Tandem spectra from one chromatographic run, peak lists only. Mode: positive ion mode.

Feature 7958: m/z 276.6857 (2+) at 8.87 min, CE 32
(60.0446, 23%) | (72.2428, 24%) | (72.9368, 54%) | (84.9596, 65%) | (99.6938, 18%) | (190.8744, 53%) | (208.8832, 98%) | (218.8680, 56%) |
(224.8785, 30%) | (235.1670, 56%) | (236.8773, 44%) | (241.0812, 21%) | (259.1407, 100%) | (261.9072, 26%) | (262.9296, 62%) | (262.9858, 48%) |
(302.7834, 25%) | (438.2016, 24%) | (465.3211, 29%)

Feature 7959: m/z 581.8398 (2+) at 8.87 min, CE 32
(84.0807, 8%) | (86.0963, 39%) | (87.0559, 8%) | (88.0394, 7%) | (110.0718, 33%) | (116.0714, 6%) | (129.1030, 14%) | (138.0928, 5%) |
(141.1033, 9%) | (147.1154, 6%) | (156.1035, 9%) | (183.1135, 9%) | (196.0630, 11%) | (201.1236, 100%) | (201.1629, 9%) | (202.1275, 8%) |
(229.1192, 9%) | (381.1705, 9%) | (426.2715, 6%) | (442.2726, 6%) | (444.2809, 20%) | (445.2840, 8%) | (449.2616, 7%) | (515.3128, 6%) |
(563.3109, 9%) | (563.8264, 8%) | (564.3247, 31%) | (572.3198, 16%) | (572.8349, 88%) | (573.3304, 52%) | (581.8408, 44%) | (661.5936, 5%) |
(802.5186, 7%) | (811.4506, 6%) | (916.5551, 10%) | (934.5782, 6%)

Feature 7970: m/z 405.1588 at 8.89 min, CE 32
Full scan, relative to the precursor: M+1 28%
(56.9649, 5%) | (245.0513, 7%) | (263.0598, 14%) | (273.0832, 13%) | (289.0738, 46%) | (291.0926, 19%) | (299.0630, 5%) | (303.1597, 6%) |
(307.0851, 75%) | (309.0751, 6%) | (313.1096, 7%) | (317.0998, 6%) | (327.0963, 8%) | (329.1085, 8%) | (331.1249, 14%) | (347.1156, 7%) |
(351.1201, 6%) | (369.1350, 29%) | (373.1984, 22%) | (387.1480, 100%)

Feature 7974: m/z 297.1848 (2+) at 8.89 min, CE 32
(239.1445, 4%) | (265.0210, 7%) | (267.0001, 4%) | (279.1752, 10%) | (281.0515, 19%) | (283.0317, 19%) | (297.1854, 49%) | (299.0617, 100%) |
(300.0610, 9%)

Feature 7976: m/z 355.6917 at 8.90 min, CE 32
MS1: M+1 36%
(55.0502, 60%) | (85.0274, 89%) | (86.0960, 79%) | (106.9240, 57%) | (110.0718, 83%) | (136.0745, 100%) | (195.0867, 85%) | (299.1963, 70%) |
(302.7880, 90%) | (317.2079, 63%) | (341.2360, 66%)

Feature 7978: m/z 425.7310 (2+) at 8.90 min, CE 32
(62.9937, 44%) | (84.2494, 45%) | (159.1215, 39%) | (213.1231, 56%) | (239.1014, 80%) | (267.0943, 49%) | (304.1608, 92%) | (393.1173, 100%) |
(407.1297, 54%) | (411.1317, 81%) | (416.7257, 64%) | (425.7314, 58%) | (822.9818, 47%)

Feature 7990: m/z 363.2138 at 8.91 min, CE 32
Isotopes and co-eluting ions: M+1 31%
(129.0915, 2%) | (222.9045, 1%) | (234.8131, 1%) | (302.7627, 1%) | (363.2158, 100%)

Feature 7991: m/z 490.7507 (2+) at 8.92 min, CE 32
(72.0808, 77%) | (74.0599, 9%) | (84.0444, 6%) | (84.0811, 4%) | (86.0965, 37%) | (91.0543, 5%) | (110.0710, 10%) | (119.0500, 7%) |
(119.0815, 8%) | (123.0438, 13%) | (129.1026, 6%) | (136.0757, 64%) | (137.0457, 7%) | (147.0445, 5%) | (165.0549, 57%) | (182.0471, 6%) |
(182.0814, 100%) | (183.0854, 6%) | (215.1389, 6%) | (230.1134, 15%) | (243.1316, 4%) | (244.0907, 4%) | (245.0771, 14%) | (281.1481, 14%) |
(328.1165, 5%) | (345.1383, 9%) | (358.1595, 14%) | (444.2925, 6%) | (471.2457, 5%) | (472.2563, 7%) | (474.1864, 8%) | (569.2562, 7%) |
(587.2603, 9%) | (682.3341, 9%) | (700.3434, 10%) | (701.3674, 5%)

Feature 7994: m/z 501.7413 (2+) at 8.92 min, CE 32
(72.0808, 38%) | (74.0602, 26%) | (84.0443, 9%) | (86.0967, 14%) | (119.0818, 24%) | (136.0756, 24%) | (152.0569, 100%) | (165.0539, 21%) |
(182.0816, 40%) | (195.0783, 5%) | (230.1137, 10%) | (281.1511, 5%) | (297.1854, 9%) | (303.1303, 4%) | (315.1931, 8%) | (367.1226, 7%) |
(462.6996, 8%) | (466.2411, 8%) | (468.1713, 6%) | (483.2397, 5%) | (484.2570, 43%) | (496.1632, 8%) | (501.7393, 10%) | (529.2927, 7%) |
(609.2492, 10%) | (658.3323, 7%) | (694.3476, 12%) | (722.3320, 22%) | (723.3343, 6%) | (773.3629, 29%) | (774.3636, 6%) | (793.4210, 12%) |
(794.4174, 4%) | (821.4077, 16%) | (822.3877, 4%) | (884.4148, 5%)

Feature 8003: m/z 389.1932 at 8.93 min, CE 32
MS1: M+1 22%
(371.1819, 3%) | (389.1936, 100%)

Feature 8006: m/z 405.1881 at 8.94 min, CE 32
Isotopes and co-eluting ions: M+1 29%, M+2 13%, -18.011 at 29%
(56.9650, 5%) | (183.0330, 4%) | (255.0918, 4%) | (259.0652, 7%) | (261.0812, 4%) | (263.0590, 3%) | (273.0864, 3%) | (277.0751, 4%) |
(279.0924, 5%) | (289.0793, 6%) | (291.0926, 3%) | (307.0860, 12%) | (331.1252, 3%) | (369.1369, 18%) | (373.1969, 14%) | (387.1473, 100%)

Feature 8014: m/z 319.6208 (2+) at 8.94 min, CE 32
(55.5848, 10%) | (84.0443, 32%) | (86.0960, 51%) | (102.0547, 19%) | (110.0708, 11%) | (129.0671, 13%) | (143.6184, 10%) | (161.4008, 12%) |
(169.1033, 11%) | (197.3749, 12%) | (202.8730, 29%) | (203.8732, 15%) | (215.8809, 15%) | (218.8681, 47%) | (219.8690, 14%) | (220.8852, 53%) |
(264.1030, 21%) | (273.1758, 38%) | (283.0232, 13%) | (283.1337, 14%) | (296.1816, 58%) | (296.6818, 14%) | (301.1423, 19%) | (301.2131, 24%) |
(302.8257, 13%) | (304.9427, 30%) | (319.6193, 100%) | (322.9524, 29%)

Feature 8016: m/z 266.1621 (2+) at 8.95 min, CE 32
(51.5212, 7%) | (84.9599, 11%) | (110.0716, 19%) | (113.9653, 10%) | (172.6329, 9%) | (212.3242, 8%) | (219.8988, 13%) | (225.1467, 12%) |
(234.1544, 78%) | (234.6532, 22%) | (237.9091, 27%) | (240.9667, 14%) | (243.1611, 100%) | (243.6612, 16%) | (251.9212, 11%) | (257.1586, 37%) |
(302.7876, 8%) | (383.9502, 8%)

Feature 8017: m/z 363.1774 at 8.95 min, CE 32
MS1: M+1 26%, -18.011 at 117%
(84.0448, 6%) | (345.1740, 12%) | (363.1816, 100%)

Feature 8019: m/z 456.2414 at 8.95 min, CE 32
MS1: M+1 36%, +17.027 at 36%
(131.0859, 33%) | (145.1030, 31%) | (148.0426, 51%) | (157.1017, 25%) | (245.1567, 32%) | (299.2011, 65%) | (302.7994, 47%) | (317.2137, 81%) |
(438.2267, 53%) | (456.2446, 100%)

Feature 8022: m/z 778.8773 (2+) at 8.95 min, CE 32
(110.0715, 23%) | (129.0644, 11%) | (129.1025, 100%) | (130.0504, 17%) | (136.0757, 83%) | (147.0771, 17%) | (170.4745, 9%) | (186.1239, 21%) |
(194.0913, 10%) | (216.0967, 12%) | (234.1072, 14%) | (389.1944, 27%) | (419.2224, 13%) | (490.2682, 12%) | (772.7322, 11%) | (773.8534, 13%) |
(774.3738, 25%) | (774.6263, 23%) | (778.8861, 59%)

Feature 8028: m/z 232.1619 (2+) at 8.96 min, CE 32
(71.0859, 4%) | (84.0807, 16%) | (99.0801, 3%) | (143.0708, 3%) | (157.0995, 3%) | (166.1044, 18%) | (166.6053, 4%) | (181.1296, 5%) |
(183.9120, 4%) | (214.1523, 8%) | (223.1566, 100%) | (223.6580, 24%) | (232.1598, 9%) | (428.2785, 9%)

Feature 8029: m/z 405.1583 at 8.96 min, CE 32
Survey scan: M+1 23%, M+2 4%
(56.9651, 4%) | (255.0914, 4%) | (259.0644, 6%) | (261.0837, 3%) | (277.0750, 4%) | (289.0729, 3%) | (307.0812, 3%) | (327.1266, 4%) |
(369.1368, 14%) | (373.1999, 5%) | (387.1478, 97%) | (405.1601, 100%)

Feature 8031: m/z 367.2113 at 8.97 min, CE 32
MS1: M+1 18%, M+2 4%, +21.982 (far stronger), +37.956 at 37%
(67.0546, 15%) | (79.0546, 7%) | (81.0695, 11%) | (91.0545, 7%) | (95.0848, 7%) | (109.0652, 11%) | (123.0810, 7%) | (129.0706, 8%) |
(131.0857, 10%) | (143.0862, 9%) | (145.0657, 6%) | (147.0820, 8%) | (157.1016, 14%) | (167.0861, 17%) | (171.1167, 9%) | (173.0963, 6%) |
(181.1013, 9%) | (185.0977, 28%) | (187.1128, 11%) | (199.1129, 14%) | (201.1296, 13%) | (203.1069, 14%) | (211.1115, 7%) | (217.1227, 19%) |
(233.1201, 7%) | (245.1156, 9%) | (247.1313, 7%) | (259.1495, 7%) | (267.1757, 9%) | (277.1597, 13%) | (287.0712, 7%) | (295.1685, 21%) |
(313.1797, 43%) | (331.1894, 100%) | (343.6857, 7%) | (349.2015, 57%)

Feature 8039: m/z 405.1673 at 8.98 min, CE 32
(56.9649, 3%) | (255.0889, 4%) | (259.0631, 6%) | (277.0724, 4%) | (279.0905, 3%) | (289.0737, 3%) | (307.0821, 4%) | (369.1371, 16%) |
(373.1980, 9%) | (387.1478, 100%)

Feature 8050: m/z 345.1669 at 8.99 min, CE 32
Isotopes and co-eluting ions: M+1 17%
(327.1571, 8%) | (345.1673, 100%)

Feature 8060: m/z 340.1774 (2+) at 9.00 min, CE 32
(100.1109, 3%) | (128.6109, 2%) | (148.3409, 2%) | (217.3147, 2%) | (323.1019, 3%) | (340.1785, 100%) | (657.3708, 20%) | (658.3555, 7%)

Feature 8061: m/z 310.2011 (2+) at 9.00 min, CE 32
(60.0810, 8%) | (84.0453, 5%) | (85.0284, 67%) | (105.0339, 17%) | (107.0847, 6%) | (110.0716, 9%) | (121.1029, 8%) | (149.0963, 6%) |
(156.0783, 8%) | (190.8719, 8%) | (202.8740, 6%) | (204.0203, 5%) | (206.8690, 6%) | (208.8848, 9%) | (236.8774, 6%) | (249.0985, 10%) |
(251.1260, 12%) | (263.8994, 10%) | (265.0159, 7%) | (278.6848, 6%) | (284.8861, 7%) | (292.6832, 6%) | (296.9197, 18%) | (310.2049, 100%) |
(446.3157, 5%)

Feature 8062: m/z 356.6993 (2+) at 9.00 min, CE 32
(56.8587, 17%) | (58.3389, 14%) | (63.7930, 15%) | (77.7287, 16%) | (79.6242, 18%) | (86.0962, 20%) | (91.0554, 14%) | (110.0718, 67%) |
(119.0507, 17%) | (136.0761, 100%) | (159.1174, 16%) | (162.1149, 16%) | (165.0543, 22%) | (165.0896, 15%) | (173.4979, 14%) | (178.0620, 14%) |
(195.0890, 41%) | (301.2140, 23%) | (338.6865, 22%) | (339.1926, 23%) | (347.6956, 28%) | (376.1598, 29%) | (428.2893, 25%) | (456.2934, 24%) |
(515.9554, 14%) | (522.8853, 18%) | (637.3486, 25%)

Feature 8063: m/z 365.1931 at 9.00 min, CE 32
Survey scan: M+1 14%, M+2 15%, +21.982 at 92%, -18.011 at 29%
(218.8710, 4%) | (336.9358, 8%) | (347.1909, 5%) | (365.1981, 100%)

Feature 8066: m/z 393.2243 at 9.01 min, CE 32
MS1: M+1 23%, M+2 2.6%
(375.2141, 18%) | (393.2245, 100%)

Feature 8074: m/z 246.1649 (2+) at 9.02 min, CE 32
(70.0652, 10%) | (71.0857, 6%) | (87.0793, 3%) | (99.0806, 4%) | (112.0872, 6%) | (114.1028, 10%) | (132.0786, 4%) | (133.0854, 5%) |
(138.0788, 4%) | (149.1074, 4%) | (171.1015, 4%) | (175.1196, 6%) | (180.1075, 21%) | (183.9123, 16%) | (188.1448, 3%) | (195.1307, 7%) |
(199.9436, 6%) | (213.9593, 5%) | (217.9540, 6%) | (228.1530, 14%) | (231.9700, 3%) | (237.1599, 100%) | (237.6614, 21%) | (246.1647, 24%)

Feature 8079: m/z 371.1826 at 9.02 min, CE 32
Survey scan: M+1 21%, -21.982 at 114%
(213.0391, 1%) | (351.1112, 1%) | (353.1051, 2%) | (371.1858, 100%)

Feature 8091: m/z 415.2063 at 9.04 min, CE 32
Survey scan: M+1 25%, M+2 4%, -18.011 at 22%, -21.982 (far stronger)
(353.1728, 2%) | (371.1816, 1%) | (397.1990, 2%) | (415.2068, 100%)

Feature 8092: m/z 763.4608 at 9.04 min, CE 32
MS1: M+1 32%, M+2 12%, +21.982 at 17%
(331.1759, 4%) | (357.1901, 3%) | (375.2080, 14%) | (393.2243, 100%)

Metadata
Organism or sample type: Homo sapiens
Acquired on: Thermo Q Exactive HF-X Orbitrap
Birth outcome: Not-live birth
Material: seminal plasma
Clinical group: normal semen quality
Run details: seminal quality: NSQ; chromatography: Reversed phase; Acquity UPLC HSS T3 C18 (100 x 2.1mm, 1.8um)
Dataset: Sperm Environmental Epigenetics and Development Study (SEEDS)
